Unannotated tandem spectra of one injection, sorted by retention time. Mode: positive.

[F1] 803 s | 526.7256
190.900   100 | 195.032   14 | 191.902   12 | 190.862   11 | 326.920   10 | 188.906   9 | 390.843   9 | 184.883   8 | 189.072   8 | 259.107   8 | 245.112   7 | 262.832   7 | 296.789   7 | 524.309   7 | 364.021   7 | 446.704   7 | 80.947   6 | 162.997   6 | 377.068   6 | 483.896   6 | 370.673   6 | 477.700   6 | 510.050   5 | 192.898   5 | 485.912   5 | 226.948   4 | 422.242   4

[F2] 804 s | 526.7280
190.898   100 | 208.915   14 | 188.908   10 | 191.898   9 | 158.963   9 | 107.954   8 | 210.923   8 | 388.820   8 | 494.327   8 | 178.022   7 | 164.900   7 | 176.035   7 | 524.630   6 | 117.958   6 | 324.862   6 | 173.020   6 | 388.035   6 | 344.767   5 | 523.594   5 | 271.212   5 | 281.202   5 | 373.200   5 | 335.898   5 | 364.832   5 | 480.744   5 | 224.904   4 | 379.788   4 | 444.759   4 | 192.907   4 | 358.807   4 | 417.960   4 | 184.885   4 | 260.813   4 | 430.668   4 | 516.826   4 | 523.560   4

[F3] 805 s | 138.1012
138.099   100 | 116.972   15 | 119.957   6 | 80.949   5 | 111.066   5 | 118.971   4

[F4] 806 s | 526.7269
190.901   100 | 208.909   30 | 191.903   16 | 430.718   10 | 192.901   10 | 255.841   10 | 523.212   10 | 475.793   9 | 188.912   8 | 158.959   8 | 289.973   8 | 403.830   8 | 482.780   8 | 80.949   7 | 132.982   7 | 225.875   7 | 231.927   7 | 523.605   7 | 260.853   6 | 359.138   6 | 361.244   6 | 483.360   6 | 502.840   6 | 525.208   6 | 90.976   6 | 206.899   6 | 210.913   6 | 359.952   6 | 278.846   5 | 350.940   5 | 442.017   5 | 327.201   5 | 416.809   5 | 489.289   5 | 503.712   4 | 185.886   4

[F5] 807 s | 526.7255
190.900   100 | 191.901   15 | 132.970   8 | 207.939   8 | 320.866   7 | 357.898   7 | 359.221   7 | 448.731   7 | 208.909   6 | 242.982   6 | 252.869   6 | 488.880   6 | 524.123   6 | 210.897   6 | 459.808   6 | 482.967   6 | 162.907   5 | 278.852   5 | 297.079   5 | 388.205   5 | 263.011   5 | 524.336   5 | 90.976   5 | 246.993   5 | 272.318   5 | 308.974   5 | 524.415   5 | 524.602   5 | 158.959   4 | 175.042   4 | 231.938   4 | 342.777   4 | 371.164   4 | 206.921   4 | 444.705   4 | 259.165   4

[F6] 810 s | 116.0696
116.068   100 | 74.937   19 | 92.947   17 | 106.966   8 | 94.944   7

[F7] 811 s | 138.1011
138.100   100 | 109.102   12 | 122.069   10 | 97.037   9 | 98.070   6 | 93.044   4

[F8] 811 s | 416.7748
80.947   100 | 190.899   17 | 248.856   16 | 107.970   16 | 243.031   14 | 175.132   12 | 183.084   12 | 82.941   11 | 391.774   11 | 162.906   10 | 266.984   10 | 165.012   10 | 190.882   10 | 184.891   9 | 193.155   9 | 248.971   9 | 135.929   8 | 252.874   8 | 356.972   7 | 371.875   7 | 188.897   7 | 213.032   6 | 369.807   6 | 347.221   6 | 392.693   6 | 290.111   6 | 346.964   6 | 253.217   5 | 261.234   4 | 208.957   4

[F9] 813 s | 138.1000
138.102   100 | 122.058   14 | 118.966   12 | 97.042   10 | 111.050   10 | 121.100   10

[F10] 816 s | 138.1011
138.101   100 | 118.971   12 | 116.971   10 | 94.063   7 | 97.075   7 | 122.964   6 | 80.947   5

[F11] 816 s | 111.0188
97.008   100 | 106.013   53 | 88.005   33 | 98.006   25 | 107.012   14 | 109.015   7 | 102.953   6 | 111.019   6 | 100.015   6 | 88.995   6 | 108.878   5 | 106.120   4

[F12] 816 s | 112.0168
97.009   100 | 106.013   60 | 98.006   23 | 107.009   23 | 88.005   16 | 109.016   9 | 110.016   7 | 100.011   7 | 79.000   6 | 88.998   5 | 106.128   5 | 92.007   4 | 102.008   4 | 99.898   4 | 86.061   3 | 104.943   3 | 107.930   2 | 76.931   2

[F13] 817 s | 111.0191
106.014   100 | 97.009   92 | 111.019   61 | 88.003   38 | 101.009   31 | 98.007   25 | 109.018   17 | 94.041   14 | 99.003   10 | 78.995   8 | 79.997   8 | 100.006   8 | 107.010   7

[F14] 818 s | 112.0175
97.009   100 | 106.014   63 | 98.006   52 | 88.005   33 | 89.002   22 | 100.014   20 | 109.019   19 | 107.013   14 | 96.950   8 | 90.004   8 | 97.133   6 | 88.058   6 | 99.016   6 | 112.019   6 | 88.097   3 | 87.953   3 | 99.997   3

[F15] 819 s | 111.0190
97.008   100 | 88.003   77 | 106.013   72 | 98.007   44 | 107.012   19 | 89.001   18 | 78.997   17 | 97.974   10 | 111.019   9 | 91.994   9 | 94.063   9 | 109.013   6

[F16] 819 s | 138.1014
138.099   100 | 118.970   19 | 116.970   16 | 80.947   15 | 97.079   12 | 119.958   10 | 121.070   9

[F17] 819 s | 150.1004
150.101   100 | 80.947   35 | 124.091   13 | 136.087   11 | 122.062   10 | 110.072   9 | 122.094   9 | 133.072   8 | 147.085   6

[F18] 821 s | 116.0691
116.068   100 | 76.937   8 | 74.936   6 | 92.946   5

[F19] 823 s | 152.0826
152.079   100 | 110.072   24 | 109.061   18 | 124.085   15 | 141.985   10 | 123.089   10 | 125.096   10 | 83.057   8 | 134.074   7 | 111.020   7 | 142.059   7 | 136.100   6 | 97.009   6 | 82.942   5 | 135.051   4

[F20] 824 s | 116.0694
116.069   100 | 102.942   8 | 101.958   8 | 104.948   8 | 94.942   7 | 110.960   5

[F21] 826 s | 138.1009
138.101   100 | 120.082   9 | 80.942   9 | 96.055   8 | 98.067   6 | 118.957   5

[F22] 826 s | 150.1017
150.100   100 | 109.075   13 | 145.033   11 | 81.070   10 | 121.058   10 | 132.078   10 | 117.954   8 | 80.944   8 | 82.940   5

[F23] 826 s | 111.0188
97.007   100 | 106.015   68 | 100.009   61 | 107.010   58 | 88.003   54 | 98.007   47 | 109.015   28 | 101.017   19 | 96.007   17 | 111.020   13

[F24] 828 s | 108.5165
97.009   100

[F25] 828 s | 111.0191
97.009   100 | 106.015   64 | 88.002   50 | 98.003   33 | 109.020   32 | 111.018   21 | 89.003   20 | 101.010   16 | 100.009   16 | 104.945   15

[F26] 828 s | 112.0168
97.009   100 | 98.005   29 | 106.015   28 | 109.018   21 | 88.004   18 | 110.016   11 | 107.012   10 | 78.997   9 | 100.007   7 | 97.115   5 | 89.001   4 | 101.948   4

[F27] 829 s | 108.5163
108.079   100 | 108.516   48 | 108.055   29

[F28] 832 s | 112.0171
97.008   100 | 106.014   64 | 88.004   58 | 100.010   38 | 109.015   26 | 107.012   17 | 89.002   17 | 98.002   15 | 101.009   9 | 110.018   8 | 110.002   8 | 108.009   7 | 101.034   7 | 94.042   7 | 112.014   6 | 110.073   5 | 106.127   3

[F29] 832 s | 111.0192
97.008   100 | 106.015   59 | 98.006   18 | 100.016   15 | 88.002   13 | 78.997   13 | 89.001   10 | 78.982   9 | 111.019   9 | 74.876   8 | 107.011   8 | 89.112   3 | 98.043   3

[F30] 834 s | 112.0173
106.014   100 | 97.008   94 | 88.003   50 | 98.006   35 | 109.018   23 | 107.013   11 | 100.008   10 | 110.012   8 | 89.004   8 | 84.038   6 | 99.005   6 | 106.115   3

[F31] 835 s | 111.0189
97.009   100 | 106.013   96 | 98.008   71 | 88.002   46 | 109.019   38 | 111.018   24 | 89.001   23 | 107.016   20 | 100.014   19 | 95.069   13

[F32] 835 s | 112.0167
97.009   100 | 106.013   64 | 98.004   53 | 88.004   32 | 89.000   20 | 107.013   16 | 110.014   12 | 78.997   9 | 108.007   8 | 100.010   7 | 109.016   5 | 79.989   4 | 102.955   4 | 98.126   3 | 100.986   3

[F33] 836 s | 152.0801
152.078   100 | 120.027   49 | 111.056   38 | 146.037   33 | 83.061   28 | 112.047   22 | 136.105   22 | 112.014   15

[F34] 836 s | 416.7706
80.947   100 | 190.890   21 | 268.889   18 | 332.984   16 | 240.091   14 | 107.967   13 | 200.861   10 | 239.272   10 | 250.842   10 | 300.870   10 | 217.991   10 | 297.162   10 | 136.014   9 | 211.062   9 | 145.977   9 | 414.423   9 | 324.892   8 | 380.122   7 | 158.958   7 | 355.290   7 | 181.886   5 | 371.989   5

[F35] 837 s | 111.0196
97.009   100 | 106.014   40 | 109.016   33 | 111.018   26 | 88.006   24 | 104.846   7 | 108.010   7 | 92.944   6 | 99.010   6 | 89.002   6 | 98.006   5 | 97.074   5

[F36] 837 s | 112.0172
97.009   100 | 106.015   61 | 88.003   29 | 98.006   21 | 109.013   15 | 107.014   15 | 100.011   11 | 101.012   9 | 96.974   7 | 89.003   6 | 78.999   6 | 76.930   4 | 95.059   3

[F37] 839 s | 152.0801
152.081   100 | 124.085   25 | 112.007   23 | 111.067   22 | 108.080   18 | 110.075   16 | 136.094   16

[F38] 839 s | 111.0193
97.009   100 | 106.014   53 | 88.005   48 | 98.006   38 | 109.017   36 | 111.021   34 | 107.012   24 | 89.003   12 | 78.997   10 | 108.009   10 | 102.956   9

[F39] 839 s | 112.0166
97.009   100 | 88.004   28 | 106.013   26 | 109.019   15 | 98.002   11 | 101.012   11 | 107.013   11 | 75.005   8 | 112.013   7 | 79.002   7 | 102.960   4

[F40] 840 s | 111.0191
97.010   100 | 88.004   45 | 106.015   45 | 98.007   43 | 109.017   36 | 111.017   23 | 107.015   15 | 88.062   14 | 79.000   13 | 100.013   13 | 105.923   13 | 98.950   12 | 97.077   11 | 88.999   10 | 105.984   10 | 90.002   9 | 100.086   5

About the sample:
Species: Citrus sinensis
Mass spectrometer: maXis 4G
Preparation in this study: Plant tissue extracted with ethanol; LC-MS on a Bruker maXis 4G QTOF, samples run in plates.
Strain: Temple
Hlb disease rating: 4
Material: Roots
Genotype: rootstock: Cleopatra Mandarin
Study: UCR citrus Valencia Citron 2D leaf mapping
